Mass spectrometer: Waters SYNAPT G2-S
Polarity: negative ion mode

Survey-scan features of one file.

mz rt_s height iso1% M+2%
262.931 35 5.0e4 28 64
500.922 36 8.3e4 - -
386.940 36 8.1e4 39 46
502.920 36 6.0e4 37 23
501.923 36 4.8e4 - -
272.959 37 5.6e5 27 28
158.978 37 1.8e5 - -
244.964 37 5.1e4 25 32
278.915 38 3.2e4 - -
193.035 40 3.3e4 7 -
195.051 41 2.9e5 5 1
341.110 46 4.1e4 12 2
191.020 47 1.4e6 5 1
111.008 47 3.2e5 5 1
405.030 47 5.3e4 12 -
173.009 47 5.0e4 7 -
167.002 48 4.9e4 - -
439.087 49 1.1e5 11 3
295.061 49 4.1e4 13 5
166.018 50 2.5e5 - -
258.026 50 1.9e5 9 1
187.072 50 1.0e5 7 -
351.058 50 3.4e4 13 4
196.028 51 2.3e5 5 4
153.022 51 1.5e5 4 4
129.019 51 7.5e4 6 -
147.029 51 7.2e4 5 -
224.024 51 5.8e4 7 -
173.986 51 4.6e4 - -
124.007 51 3.6e4 - -
428.046 52 1.6e5 14 10
467.093 52 1.6e5 16 9
254.982 53 2.0e6 5 4
175.024 53 6.2e5 5 1
245.031 53 1.3e5 8 -
115.003 53 5.9e4 5 -
424.050 53 3.5e4 17 14
167.021 54 2.4e5 5 1
243.062 54 5.1e4 10 -
205.035 54 4.0e4 3 -
